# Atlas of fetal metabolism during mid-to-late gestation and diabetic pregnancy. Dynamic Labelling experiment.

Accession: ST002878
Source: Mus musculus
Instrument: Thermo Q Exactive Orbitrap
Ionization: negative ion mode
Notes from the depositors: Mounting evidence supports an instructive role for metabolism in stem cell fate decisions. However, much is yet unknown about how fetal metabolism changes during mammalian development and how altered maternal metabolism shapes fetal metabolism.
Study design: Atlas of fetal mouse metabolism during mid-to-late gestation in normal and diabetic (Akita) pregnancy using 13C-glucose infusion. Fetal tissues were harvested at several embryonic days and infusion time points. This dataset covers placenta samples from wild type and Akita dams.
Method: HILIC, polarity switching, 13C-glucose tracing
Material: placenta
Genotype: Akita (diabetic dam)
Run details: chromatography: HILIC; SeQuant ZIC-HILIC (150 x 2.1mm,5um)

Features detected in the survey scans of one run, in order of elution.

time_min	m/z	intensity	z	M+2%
10.22	232.9234	2.1e5	-	-
10.28	172.9565	9.4e5	-	-
10.28	154.9458	6.8e5	-	-
10.34	604.0672	1.8e6	1	9
10.34	301.5301	5.8e5	2	-
10.34	626.0490	2.3e5	1	-
10.39	442.0151	7.1e5	1	3
10.39	482.9591	3.8e5	1	-
10.57	116.9270	1.0e6	-	-
10.57	535.0817	4.5e5	2	-
10.63	129.0177	4.0e5	1	9
10.68	191.0182	1.8e7	1	15
10.68	111.0072	3.6e6	-	-
10.68	94.9791	2.9e6	-	-
10.68	112.0105	7.2e5	-	-
10.68	173.0076	5.0e5	1	12
10.68	87.0072	4.0e5	1	-
10.68	113.0139	3.9e5	-	-
10.68	294.9920	2.9e5	1	17
10.68	234.9822	2.5e5	1	15
10.68	213.0002	2.0e5	-	-
10.85	94.9791	2.7e6	-	-
10.85	338.9871	1.8e6	1	6
10.85	360.9691	2.5e5	1	7
10.85	341.9971	2.4e5	1	11
10.85	345.0072	2.1e5	-	-
11.14	94.9791	2.9e6	-	-
11.19	462.0648	2.2e5	1	-
11.19	230.5284	2.1e5	-	-
11.37	124.0058	7.0e5	-	-
11.37	579.0242	2.3e5	1	-
11.37	131.0810	2.0e5	1	-
11.43	194.9044	2.7e6	-	-
11.43	116.9270	2.7e6	-	-
11.43	272.8821	4.6e5	-	-
11.43	195.9043	4.2e5	1	3
11.43	117.9271	2.8e5	1	-
11.43	521.9807	2.5e5	1	-
11.48	94.9791	2.8e6	-	-
11.54	338.9871	4.3e5	-	-
11.65	94.9791	2.7e6	-	-
11.94	94.9791	3.0e6	-	-
11.94	188.9378	2.3e5	-	-
11.99	162.9587	3.0e5	-	-
12.05	228.9305	4.2e5	1	-
12.22	323.1445	3.4e5	1	-
12.51	94.9791	3.0e6	-	-
12.68	320.0608	8.5e5	1	-
12.68	302.0504	7.5e5	1	-
12.68	342.0425	2.8e5	-	-
12.68	240.0500	2.4e5	-	-
12.74	94.9791	2.8e6	-	-
12.74	232.9233	2.4e5	-	-
12.96	145.0966	6.6e6	1	-
12.96	313.1844	1.4e6	1	1
12.96	185.0892	2.8e5	1	7
12.96	319.0619	2.5e5	-	-
13.01	94.9791	3.2e6	-	-
13.07	76.9685	7.2e5	-	-
13.56	173.1028	4.1e6	1	-
13.56	131.0810	1.6e6	1	-
13.56	172.9564	1.3e6	-	-
13.56	154.9458	9.9e5	-	-
13.56	195.0849	5.4e5	1	-
13.56	178.0582	3.5e5	1	-
13.56	235.0775	2.1e5	1	-
13.61	94.9791	3.2e6	-	-
13.89	94.9791	3.2e6	-	-
13.95	94.9914	4.7e5	-	-
14.00	162.9588	2.8e5	-	-
14.56	187.1185	5.6e5	1	-
14.89	94.9791	3.0e6	-	-
15.18	94.9791	3.0e6	-	-
15.73	94.9791	3.0e6	-	-
16.62	94.9791	3.0e6	-	-
16.78	94.9914	1.1e6	-	-
16.84	94.9791	2.9e6	-	-
17.06	94.9791	3.0e6	-	-
17.34	94.9791	3.0e6	-	-
17.34	94.9914	1.3e6	-	-
17.73	94.9915	1.4e6	-	-
18.39	94.9791	2.9e6	-	-
18.61	94.9914	1.6e6	-	-
18.78	94.9792	3.0e6	-	-
18.78	94.9915	1.7e6	-	-
19.10	94.9915	1.7e6	-	-
19.32	94.9791	2.9e6	-	-
19.70	94.9914	1.8e6	-	-
19.76	314.8846	2.5e5	-	-
20.03	406.9004	5.7e5	1	13
20.25	154.9582	6.8e5	-	-
20.30	328.9236	4.8e5	1	11
20.30	250.9465	4.3e5	-	-
20.47	94.9914	1.9e6	-	-
20.63	172.9688	3.9e5	-	-
20.68	94.9791	2.9e6	-	-
20.68	120.9707	4.0e5	-	-
20.90	94.9791	2.9e6	-	-
21.01	94.9914	1.9e6	-	-
21.61	94.9791	2.9e6	-	-
21.61	94.9915	1.9e6	-	-
21.61	254.9179	2.5e5	-	-
21.99	94.9914	1.9e6	-	-
22.05	94.9791	2.9e6	-	-
22.26	94.9792	2.8e6	-	-
22.26	94.9914	1.9e6	-	-
22.37	94.9915	1.9e6	-	-
22.70	94.9914	1.8e6	-	-
22.86	94.9791	3.6e6	-	-
22.86	612.7934	5.3e5	-	-
22.86	347.8840	4.6e5	-	-
22.86	367.8801	4.2e5	-	-
22.86	824.7216	3.9e5	-	-
22.86	122.0343	2.9e5	-	-
22.86	718.7575	2.7e5	-	-
22.86	125.0340	2.2e5	-	-
22.86	632.7896	2.1e5	-	-
22.92	100.9841	2.2e6	-	-
22.92	140.9765	2.2e6	-	-
22.92	106.0395	1.2e6	1	2
22.92	109.0392	1.0e6	1	-
22.92	83.0235	7.3e5	1	-
22.92	148.0500	3.1e5	-	-
22.92	930.6856	3.0e5	-	-
22.92	98.0232	2.9e5	-	-
22.92	134.0344	2.8e5	-	-
22.92	136.0500	2.7e5	-	-
22.92	91.0286	2.5e5	-	-
22.92	132.0551	2.5e5	1	-
22.92	107.0235	2.1e5	-	-
22.92	559.8114	2.0e5	-	-
22.98	76.9685	2.5e6	-	-
22.98	325.1828	2.2e6	1	-
22.98	311.1673	2.0e6	1	-
22.98	96.9867	3.8e5	-	-
22.98	297.1516	3.7e5	-	-
22.98	170.9952	3.5e5	-	-
23.03	283.2630	5.0e6	1	-
23.03	255.2317	4.5e6	1	-
23.03	235.1200	1.2e6	1	-
23.03	95.9786	1.0e6	1	-
23.03	172.9563	9.8e5	-	-
23.03	96.9759	7.2e5	-	-
23.03	339.1982	7.0e5	-	-
23.03	134.9715	6.6e5	-	-
23.03	154.9457	6.6e5	-	-
23.03	154.9581	5.6e5	-	-
23.03	206.0454	3.5e5	1	-
23.03	250.9464	3.4e5	-	-
23.03	254.9179	3.3e5	-	-
23.03	172.9687	3.3e5	-	-
23.03	136.9413	3.3e5	-	-
23.03	194.9508	2.5e5	-	-
23.03	312.0098	2.5e5	1	-
23.08	94.9791	8.4e6	-	-
23.08	135.9435	1.6e6	1	38
23.14	336.3257	4.4e5	1	-
23.14	205.1583	3.4e5	-	-
23.54	101.0592	5.1e5	-	-
24.06	101.0592	5.2e5	-	-
24.40	94.9791	2.1e6	-	-
24.87	101.0592	5.5e5	-	-
25.10	101.0592	5.8e5	-	-
25.62	101.0592	5.6e5	-	-
25.97	94.9790	1.5e6	-	-
26.03	140.9765	1.9e6	-	-
26.26	101.0592	5.6e5	-	-
26.37	140.9765	1.9e6	-	-
26.43	94.9791	1.5e6	-	-
26.60	101.0592	5.6e5	-	-
26.89	100.9841	1.5e6	-	-
27.29	94.9791	1.3e6	-	-
27.34	100.9841	1.4e6	-	-
